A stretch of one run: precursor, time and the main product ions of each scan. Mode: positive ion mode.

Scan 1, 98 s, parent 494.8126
[104.1068 <16>; 124.9970 <7>; 147.0316 <4>; 183.0351 <8>; 184.0735 <100>; 222.9039 <9>; 227.1818 <12>; 229.0010 <38>; 435.1642 <11>; 436.1657 <6>; 453.1957 <13>; 468.2398 <3>; 478.2226 <17>; 478.3260 <10>]

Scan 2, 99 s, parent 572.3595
[104.1073 <1>; 124.9991 <2>; 184.0727 <36>; 185.0754 <3>; 186.0766 <2>; 552.3445 <7>; 554.3534 <6>; 570.3550 <45>; 572.3635 <100>]

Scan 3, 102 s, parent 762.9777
[104.1056 <3>; 184.0730 <17>; 185.0754 <8>; 186.0771 <6>; 478.3278 <3>; 480.3356 <14>; 496.3402 <2>; 497.3457 <2>; 498.3442 <100>; 762.9850 <3>]

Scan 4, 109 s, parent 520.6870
[104.1073 <7>; 124.9996 <3>; 184.0724 <53>; 407.3402 <2>; 424.3617 <3>; 429.3177 <100>; 459.2494 <2>; 461.2533 <6>; 475.2118 <2>; 496.3442 <3>; 502.3291 <12>; 518.3227 <3>]

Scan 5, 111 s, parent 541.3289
[104.1074 <19>; 184.0731 <41>; 219.1725 <4>; 240.0968 <4>; 339.2180 <4>; 475.2118 <11>; 492.3531 <4>; 501.2285 <4>; 504.2738 <4>; 504.3437 <22>; 505.3582 <6>; 510.3545 <100>; 522.3531 <7>; 541.3271 <4>]

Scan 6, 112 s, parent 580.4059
[184.0728 <19>; 485.2634 <2>; 504.3431 <5>; 522.3553 <100>; 544.3386 <2>; 548.3162 <3>; 548.3699 <12>; 580.4089 <9>]

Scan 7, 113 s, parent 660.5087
[133.0857 <6>; 177.1116 <4>; 459.2795 <27>; 460.2837 <8>; 461.2842 <8>; 600.4352 <3>; 641.4842 <3>; 658.5084 <100>; 660.5146 <85>]

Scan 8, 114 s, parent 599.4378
[184.0730 <8>; 319.1928 <26>; 337.2040 <100>; 339.2899 <16>; 355.2147 <7>; 364.1831 <3>; 379.2496 <6>; 462.2940 <5>; 480.3092 <25>; 480.3407 <12>; 480.3665 <3>; 535.2776 <30>; 594.3553 <78>; 599.4338 <51>]

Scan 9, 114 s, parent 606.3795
[184.0722 <47>; 319.1924 <20>; 325.2100 <11>; 326.2121 <9>; 337.2048 <96>; 355.2164 <11>; 379.2513 <17>; 535.2747 <12>; 548.3704 <30>; 594.3591 <15>; 594.3825 <8>; 599.4370 <41>; 599.4816 <9>; 606.3743 <100>]

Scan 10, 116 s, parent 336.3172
[57.0721 <2>; 89.0598 <19>; 133.0859 <7>; 147.1155 <2>; 151.0957 <100>; 169.1579 <4>; 301.2878 <8>; 319.2878 <50>; 336.3214 <55>]

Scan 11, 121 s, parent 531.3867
[124.9998 <6>; 184.0729 <89>; 258.1071 <2>; 327.2890 <7>; 433.2688 <4>; 492.3438 <22>; 510.3549 <85>; 531.3860 <100>]

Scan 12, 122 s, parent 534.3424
[146.9814 <3>; 327.2903 <7>; 377.0887 <3>; 429.2361 <3>; 433.1519 <15>; 473.2613 <93>; 474.2694 <5>; 475.2686 <17>; 532.3365 <100>; 532.3872 <13>; 534.3417 <49>]

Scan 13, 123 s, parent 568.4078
[184.0724 <16>; 492.3430 <6>; 510.3547 <100>; 532.2742 <5>; 548.3656 <2>; 549.3116 <6>; 549.3723 <23>; 568.4073 <10>]

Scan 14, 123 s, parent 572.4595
[133.0850 <4>; 184.0713 <13>; 371.2296 <2>; 372.2322 <6>; 373.2318 <8>; 492.3417 <9>; 510.3530 <100>; 513.2870 <2>; 531.1630 <2>; 549.3732 <6>; 555.4360 <4>; 568.3282 <3>; 568.4058 <7>; 572.4622 <47>]

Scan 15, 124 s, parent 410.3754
[59.0621 <49>; 149.0211 <4>; 159.0192 <3>; 179.1026 <5>; 318.2912 <2>; 323.9998 <3>; 336.2991 <11>; 336.3250 <4>; 353.1877 <100>; 353.3231 <26>; 369.2097 <10>; 375.2558 <2>; 387.2216 <3>; 410.3731 <70>]

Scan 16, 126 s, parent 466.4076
[133.0864 <2>; 147.1165 <3>; 223.0509 <5>; 239.1481 <6>; 241.0599 <3>; 244.9967 <5>; 279.1147 <4>; 321.0283 <14>; 335.1781 <7>; 335.2946 <4>; 352.3222 <6>; 377.0900 <18>; 433.1516 <100>; 466.4088 <26>]

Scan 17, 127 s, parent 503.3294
[178.1132 <1>; 239.1555 <1>; 283.1750 <6>; 284.1781 <13>; 285.1799 <12>; 313.1187 <2>; 433.1556 <5>; 447.1916 <2>; 466.4124 <5>; 467.3855 <8>; 483.4249 <2>; 484.3636 <4>; 484.4118 <44>; 503.3355 <100>]

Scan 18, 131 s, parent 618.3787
[88.1126 <22>; 119.0845 <1>; 531.2745 <3>; 559.1668 <2>; 569.2278 <45>; 569.4152 <2>; 618.3772 <100>]

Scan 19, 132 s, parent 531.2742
[119.0851 <63>; 124.9991 <4>; 133.0635 <12>; 184.0732 <72>; 235.1482 <3>; 243.1000 <2>; 263.1264 <4>; 307.1176 <5>; 397.2012 <8>; 411.1778 <7>; 472.2900 <3>; 506.3594 <4>; 524.3690 <36>; 531.2747 <100>]

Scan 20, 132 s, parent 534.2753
[119.0850 <7>; 133.0640 <5>; 263.1265 <5>; 321.0283 <5>; 377.0906 <13>; 397.2007 <7>; 411.1811 <6>; 433.1535 <75>; 472.2950 <7>; 489.2154 <4>; 524.3715 <9>; 531.2716 <100>; 531.3829 <17>; 534.2728 <51>]

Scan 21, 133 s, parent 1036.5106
[119.0843 <3>; 397.1964 <4>; 411.1831 <3>; 489.2178 <2>; 531.2735 <69>; 546.3509 <4>; 547.2657 <6>; 547.3325 <19>; 548.3015 <25>; 548.3516 <3>; 553.2570 <75>; 760.4636 <3>; 760.5803 <100>; 1036.5154 <18>]

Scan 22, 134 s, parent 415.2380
[295.1916 <3>; 313.2046 <11>; 331.2149 <13>; 355.2810 <4>; 373.2245 <3>; 399.3073 <100>]

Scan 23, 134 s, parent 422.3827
[195.1199 <5>; 313.2040 <27>; 331.2138 <53>; 355.2155 <4>; 355.2523 <8>; 355.2818 <4>; 373.2269 <9>; 373.2624 <7>; 377.3222 <2>; 399.3077 <100>; 415.2796 <22>; 422.3852 <21>]

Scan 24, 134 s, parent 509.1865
[104.1052 <9>; 184.0683 <6>; 195.1187 <10>; 313.2054 <18>; 321.0284 <5>; 331.2139 <32>; 355.2550 <8>; 373.2679 <21>; 399.3063 <100>; 415.2122 <11>; 415.2823 <23>; 422.3825 <43>; 492.2297 <9>; 509.1838 <22>]

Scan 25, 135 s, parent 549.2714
[119.0853 <30>; 120.0883 <11>; 133.0637 <6>; 184.0725 <10>; 185.0754 <4>; 263.1277 <6>; 264.1303 <4>; 397.1990 <3>; 398.2040 <6>; 412.1827 <4>; 509.1833 <3>; 526.3759 <28>; 531.2708 <4>; 532.2776 <100>]

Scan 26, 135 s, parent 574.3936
[119.0864 <4>; 184.0726 <6>; 263.1296 <7>; 264.1302 <6>; 377.0915 <3>; 397.2044 <4>; 398.2051 <5>; 412.1867 <4>; 526.3785 <12>; 531.2674 <3>; 532.2785 <100>; 549.3052 <15>; 549.3639 <11>; 574.3886 <14>]

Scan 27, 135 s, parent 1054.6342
[184.0727 <12>; 459.2766 <5>; 503.3056 <16>; 524.3708 <100>; 546.3522 <2>; 672.4185 <3>; 672.5256 <21>; 699.5283 <3>; 716.5495 <95>; 1054.6401 <18>]

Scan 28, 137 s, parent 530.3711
[245.2266 <13>; 263.2360 <15>; 274.2739 <13>; 333.2975 <5>; 337.2741 <21>; 341.3065 <29>; 341.3277 <4>; 347.3134 <7>; 355.2883 <12>; 372.3089 <7>; 372.3661 <4>; 378.2697 <100>; 378.3578 <9>; 471.3077 <69>]

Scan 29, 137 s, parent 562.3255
[146.9817 <9>; 162.9557 <2>; 341.3059 <34>; 487.2796 <59>; 503.2527 <12>; 546.3537 <100>; 562.3258 <54>]

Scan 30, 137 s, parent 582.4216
[184.0728 <45>; 341.3042 <11>; 487.2801 <39>; 503.2548 <27>; 506.3645 <7>; 524.3723 <100>; 546.3535 <72>; 562.3260 <91>; 582.4274 <12>]

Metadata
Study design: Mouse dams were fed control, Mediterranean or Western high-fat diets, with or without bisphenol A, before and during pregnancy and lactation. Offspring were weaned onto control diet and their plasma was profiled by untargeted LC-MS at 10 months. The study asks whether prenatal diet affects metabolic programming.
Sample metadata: run type: pooled QC
Title: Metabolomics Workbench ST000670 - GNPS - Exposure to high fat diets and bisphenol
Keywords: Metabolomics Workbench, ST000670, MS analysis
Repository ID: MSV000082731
